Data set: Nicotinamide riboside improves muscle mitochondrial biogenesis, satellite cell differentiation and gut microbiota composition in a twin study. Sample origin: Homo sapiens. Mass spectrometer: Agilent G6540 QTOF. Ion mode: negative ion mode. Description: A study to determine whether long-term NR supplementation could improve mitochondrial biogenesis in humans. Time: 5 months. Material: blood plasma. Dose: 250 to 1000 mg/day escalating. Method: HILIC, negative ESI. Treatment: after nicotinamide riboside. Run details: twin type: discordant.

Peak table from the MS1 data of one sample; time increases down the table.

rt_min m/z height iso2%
10.30 326.990 1.1e3 -
10.30 644.998 8.2e2 -
10.31 350.993 1.0e3 -
10.31 538.998 8.4e2 -
10.32 470.993 9.4e2 -
10.32 450.997 8.2e2 -
10.32 514.999 8.2e2 -
10.33 268.986 1.1e3 -
10.34 423.002 8.5e2 -
10.35 473.001 9.0e2 -
10.36 603.003 8.7e2 -
10.36 747.002 8.0e2 -
10.37 770.999 8.1e2 -
10.38 534.996 8.7e2 -
10.39 180.984 1.1e3 -
10.39 438.998 8.9e2 -
10.39 599.002 8.6e2 -
10.40 338.993 9.0e2 -
10.40 396.993 8.6e2 -
10.40 300.994 8.2e2 -
10.42 490.992 9.6e2 -
10.42 380.996 9.5e2 -
10.43 390.997 9.9e2 -
10.44 552.999 9.7e2 -
10.44 452.998 9.1e2 -
10.44 406.994 8.8e2 -
10.45 456.993 8.6e2 -
10.46 154.974 9.4e2 -
10.46 587.000 8.6e2 -
10.46 350.988 8.3e2 -
10.46 280.989 8.2e2 -
10.47 322.996 8.3e2 -
10.49 368.987 1.0e3 -
10.49 340.997 9.6e2 -
10.49 388.997 9.0e2 -
10.50 400.991 9.8e2 -
10.50 348.993 9.2e2 -
10.50 388.991 9.2e2 -
10.51 320.999 9.0e2 -
10.51 256.989 8.5e2 -
10.51 505.003 8.5e2 -
10.52 384.997 9.3e2 -
10.52 636.995 8.1e2 -
10.53 458.993 1.0e3 -
10.53 318.987 9.9e2 -
10.54 256.986 1.1e3 -
10.54 422.998 1.0e3 -
10.55 653.003 8.2e2 -
10.56 226.996 9.7e2 -
10.56 680.998 8.2e2 -
10.56 579.000 8.2e2 -
10.57 338.992 9.2e2 -
10.57 845.001 8.0e2 -
10.59 180.973 1.1e3 -
10.59 615.006 8.1e2 -
10.60 602.995 8.2e2 -
10.60 470.993 8.1e2 -
10.60 659.005 7.9e2 -
10.61 344.985 1.0e3 -
10.61 597.003 8.2e2 -
10.62 466.995 1.1e3 -
10.62 488.992 8.0e2 -
10.63 499.001 1.1e3 -
10.63 356.992 8.8e2 -
10.63 472.994 8.6e2 -
10.63 482.995 8.1e2 -
10.64 256.984 9.9e2 -
10.64 432.996 8.5e2 -
10.65 410.993 8.2e2 -
10.65 390.999 8.0e2 -
10.67 376.989 9.6e2 -
10.69 259.001 8.6e2 -
10.70 341.002 9.7e2 -
10.72 438.998 8.3e2 -
10.75 546.995 8.3e2 -
10.75 470.996 8.2e2 -
10.76 445.000 8.7e2 -
10.77 572.994 8.5e2 -
10.78 490.996 9.3e2 -
10.80 119.036 1.2e3 -
10.80 536.999 1.0e3 -
10.80 760.999 9.1e2 -
10.80 759.008 8.3e2 -
10.82 318.985 9.5e2 -
10.83 450.988 9.4e2 -
10.83 422.999 9.1e2 -
10.83 418.994 8.6e2 -
10.84 246.984 1.0e3 -
10.85 336.993 1.1e3 -
10.85 392.990 9.6e2 -
10.85 434.998 9.5e2 -
10.85 584.996 9.0e2 -
10.85 556.994 8.7e2 -
10.85 604.996 8.4e2 -
10.85 404.992 8.3e2 -
10.85 694.995 8.1e2 -
10.86 294.987 1.1e3 -
10.86 468.997 9.2e2 -
10.86 400.995 8.2e2 -
10.86 645.003 8.2e2 -
10.87 587.004 9.9e2 -
10.88 570.998 9.0e2 -
10.88 681.007 8.7e2 -
10.88 630.995 8.6e2 -
10.88 617.002 8.3e2 -
10.89 640.989 9.4e2 -
10.89 424.987 9.3e2 -
10.89 372.995 9.2e2 -
10.89 406.996 9.1e2 -
10.89 462.995 8.6e2 -
10.89 520.997 8.4e2 -
10.89 414.999 8.3e2 -
10.89 797.004 8.1e2 -
10.90 432.994 1.1e3 -
10.90 458.991 1.0e3 -
10.90 316.990 9.3e2 -
10.90 388.994 9.3e2 -
10.90 701.000 8.1e2 -
10.90 683.006 8.1e2 -
10.91 484.998 1.0e3 -
10.91 803.000 8.5e2 -
10.91 670.999 8.4e2 -
10.91 675.004 8.0e2 -
10.92 250.993 1.1e3 -
10.92 394.992 1.0e3 -
10.92 606.997 9.1e2 -
10.93 611.002 8.4e2 -
10.93 392.997 8.0e2 -
10.94 328.990 9.9e2 -
10.94 348.994 9.1e2 -
10.94 933.007 9.0e2 -
10.94 449.002 8.9e2 -
10.94 380.996 8.1e2 -
10.95 488.999 1.1e3 -
10.95 473.001 1.1e3 -
10.95 368.990 9.9e2 -
10.95 755.007 8.4e2 -
10.95 654.999 8.3e2 -
10.96 658.998 1.0e3 -
10.96 576.997 9.8e2 -
10.96 923.003 9.0e2 -
10.96 733.011 8.8e2 -
10.96 664.998 8.7e2 -
10.96 647.002 8.1e2 -
10.97 422.995 1.2e3 -
10.97 322.996 1.2e3 -
10.97 478.994 1.1e3 -
10.97 484.992 1.1e3 -
10.97 373.001 1.0e3 -
10.97 544.993 1.0e3 -
10.97 885.002 8.5e2 -
10.97 651.001 8.4e2 -
10.97 793.003 8.2e2 -
10.98 605.000 9.8e2 -
10.98 747.000 9.4e2 -
10.98 378.999 9.1e2 -
10.98 971.008 9.0e2 -
10.98 853.005 8.1e2 -
10.99 486.998 1.3e3 -
10.99 532.998 1.2e3 -
10.99 452.997 1.1e3 -
10.99 521.000 1.1e3 -
10.99 474.992 1.0e3 -
10.99 612.999 9.8e2 -
10.99 685.004 9.8e2 -
10.99 644.997 9.7e2 -
10.99 770.999 9.0e2 -
10.99 212.998 8.8e2 -
10.99 568.993 8.8e2 -
10.99 813.002 8.2e2 -
11.00 531.001 1.2e3 -
11.00 528.999 1.1e3 -
11.00 582.998 1.1e3 -
11.00 354.991 1.0e3 -
11.00 396.997 1.0e3 -
11.00 436.991 1.0e3 -
11.00 282.996 9.6e2 -
11.00 420.996 9.0e2 -
11.00 811.007 9.0e2 -
11.00 330.994 8.7e2 -
11.01 779.003 1.0e3 -
11.01 608.997 1.0e3 -
11.01 584.994 9.8e2 -
11.02 386.993 1.2e3 -
11.02 634.998 1.1e3 -
11.02 291.000 1.1e3 -
11.02 614.999 1.0e3 -
11.02 805.005 9.5e2 -
11.02 597.004 9.2e2 -
11.02 797.012 8.9e2 -
11.03 773.001 1.1e3 -
11.03 370.998 1.1e3 -
11.03 366.993 1.1e3 -
11.03 534.992 1.0e3 -
11.03 795.002 1.0e3 -
11.03 807.000 1.0e3 -
11.03 272.997 9.2e2 -
11.03 700.998 8.6e2 -
11.03 1017.011 8.1e2 -
11.04 585.000 1.2e3 -
11.04 307.000 1.1e3 -
11.04 479.000 1.0e3 -
11.04 524.997 1.0e3 -
11.04 783.004 8.6e2 -
11.04 809.007 8.5e2 -
11.04 799.003 8.5e2 -
11.05 548.995 1.2e3 -
11.05 519.002 1.0e3 -
11.05 763.005 1.0e3 -
11.05 630.998 1.0e3 -
11.05 829.005 8.5e2 -
11.05 859.006 8.3e2 -
11.06 432.999 1.2e3 -
11.06 645.001 1.1e3 -
11.06 610.994 9.8e2 -
11.06 861.009 9.2e2 -
11.06 819.009 9.2e2 -
11.06 879.004 8.2e2 -
11.06 290.997 8.0e2 -
11.06 901.010 8.0e2 -
11.07 384.993 1.2e3 -
11.07 617.001 1.2e3 -
11.07 855.006 1.1e3 -
11.07 402.992 1.1e3 -
11.07 723.004 1.0e3 -
11.07 825.003 9.4e2 -
11.07 625.003 9.3e2 -
11.07 274.994 9.2e2 -
11.07 717.005 8.6e2 -
11.07 905.001 8.4e2 -
11.07 360.998 8.1e2 -
11.08 609.002 1.2e3 -
11.08 486.993 1.1e3 -
11.08 525.000 1.1e3 -
11.08 292.992 1.1e3 -
11.08 655.000 1.1e3 -
11.08 559.000 9.4e2 -
11.08 710.999 8.6e2 -
11.08 917.010 8.1e2 -
11.09 506.994 1.2e3 -
11.09 428.993 1.1e3 -
11.09 362.995 1.0e3 -
11.09 675.005 9.9e2 -
11.09 869.011 9.3e2 -
11.09 759.001 9.1e2 -
11.09 288.998 8.7e2 -
11.09 677.011 8.6e2 -
11.09 895.013 8.2e2 -
11.10 633.000 1.2e3 -
11.10 476.995 1.2e3 -
11.10 656.995 1.1e3 -
11.10 743.003 1.1e3 -
11.10 691.001 1.0e3 -
11.10 414.997 9.9e2 -
11.10 891.007 9.6e2 -
11.10 302.989 9.4e2 -
11.10 320.998 9.3e2 -
11.10 801.003 9.1e2 -
11.10 328.996 9.0e2 -
11.10 260.996 8.4e2 -
11.10 224.996 8.3e2 -
11.10 767.009 8.0e2 -
11.11 468.994 1.2e3 -
11.11 496.998 1.2e3 -
11.11 607.003 1.0e3 -
11.11 671.000 9.9e2 -
11.11 969.011 9.3e2 -
11.11 242.989 9.0e2 -
11.12 380.996 1.2e3 -
11.12 348.998 1.1e3 -
11.12 639.000 1.1e3 -
11.12 737.004 1.0e3 -
11.12 683.002 9.8e2 -
11.12 841.011 9.3e2 -
11.12 871.011 8.4e2 -
11.12 849.006 8.2e2 -
11.13 569.001 1.2e3 -
11.13 368.988 1.2e3 -
11.13 713.002 1.2e3 -
11.13 574.997 1.2e3 -
11.13 703.002 1.0e3 -
11.13 442.996 9.2e2 -
11.14 696.999 1.2e3 -
11.14 258.999 1.1e3 -
11.14 512.998 1.1e3 -
11.14 677.001 1.1e3 -
11.14 749.000 1.1e3 -
11.14 334.995 9.9e2 -
11.14 791.004 9.1e2 -
11.14 797.002 9.0e2 -
11.14 687.001 9.0e2 -
11.15 250.994 1.3e3 -
11.15 598.999 1.2e3 -
11.15 868.999 8.7e2 -
11.16 230.988 1.3e3 -
11.16 531.002 1.2e3 -
11.16 316.989 1.1e3 -
11.16 302.992 1.0e3 -
11.16 745.003 1.0e3 -
11.17 579.005 1.1e3 -
11.17 588.996 1.0e3 -
11.17 652.998 1.0e3 -
11.17 721.004 9.5e2 -
11.17 741.004 8.9e2 -
11.17 889.009 8.9e2 -
11.17 883.007 8.5e2 -
11.17 945.003 8.1e2 -
11.18 420.994 1.3e3 -
11.18 518.996 1.2e3 -
11.18 494.992 1.1e3 -
11.18 759.011 1.1e3 -
11.18 701.002 1.0e3 -
11.18 867.006 8.7e2 -
11.18 577.999 8.4e2 -
11.18 953.007 8.4e2 -
11.18 827.002 8.3e2 -
11.19 412.995 1.2e3 -
11.19 568.994 1.1e3 -
11.19 663.001 1.1e3 -
11.19 542.995 1.1e3 -
11.19 624.998 8.6e2 -
11.20 669.004 1.2e3 -
11.20 402.994 1.2e3 -
11.20 444.986 1.2e3 -
11.20 360.992 1.1e3 -
11.20 705.002 1.1e3 -
11.20 316.993 1.1e3 -
11.20 843.006 1.0e3 -
11.20 398.991 1.0e3 -
11.20 761.004 8.8e2 -
11.20 839.009 8.3e2 -
11.21 338.995 1.2e3 -
11.21 640.999 1.1e3 -
11.21 240.992 1.0e3 -
11.21 660.999 1.0e3 -
11.21 806.995 9.2e2 -
11.21 236.980 8.8e2 -
11.21 328.986 8.5e2 -
11.22 410.994 1.2e3 -
11.22 797.007 1.0e3 -
11.22 364.994 9.3e2 -
11.22 462.991 9.3e2 -
11.22 869.011 8.9e2 -
11.23 352.987 1.2e3 -
11.23 474.995 1.1e3 -
11.23 655.005 1.1e3 -
11.23 687.007 1.1e3 -
11.23 719.004 1.1e3 -
11.23 771.011 9.9e2 -
11.23 833.005 8.8e2 -
11.24 631.004 1.2e3 -
11.24 544.998 1.2e3 -
11.24 284.997 1.0e3 -
11.24 801.012 8.7e2 -
11.24 951.007 8.6e2 -
11.24 863.005 8.3e2 -
11.24 915.008 8.2e2 -
11.24 223.000 8.2e2 -
11.24 816.999 8.1e2 -
11.25 448.995 1.2e3 -
11.25 699.001 1.2e3 -
11.25 450.992 1.1e3 -
11.25 777.003 1.0e3 -
11.25 731.001 9.2e2 -
11.25 848.996 8.2e2 -
11.26 334.996 1.2e3 -
11.26 815.006 1.1e3 -
11.26 242.989 9.2e2 -
11.28 274.993 1.3e3 -
11.28 420.987 1.1e3 -
11.28 654.997 1.1e3 -
11.28 519.003 1.1e3 -
11.28 751.009 1.0e3 -
11.28 620.998 9.7e2 -
11.28 513.004 9.1e2 -
11.28 999.007 8.8e2 -
11.29 651.003 1.3e3 -
11.29 472.993 1.2e3 -
11.29 859.010 1.2e3 -
11.29 532.997 1.2e3 -
11.29 679.002 1.1e3 -
11.29 611.001 1.1e3 -
11.29 757.005 1.1e3 -
11.29 645.004 1.1e3 -
11.29 747.001 9.3e2 -
11.29 760.994 8.7e2 -
11.29 316.998 8.5e2 -
11.30 640.997 1.2e3 -
11.30 372.994 1.2e3 -
11.30 278.990 1.2e3 -
11.30 450.997 1.1e3 -
11.30 280.985 1.1e3 -
11.30 577.000 1.1e3 -
11.30 515.004 1.1e3 -
11.30 735.002 8.9e2 -
11.30 236.979 8.7e2 -
11.30 893.005 8.4e2 -
11.31 556.996 1.1e3 -
11.31 607.003 1.1e3 -
11.31 751.003 1.0e3 -
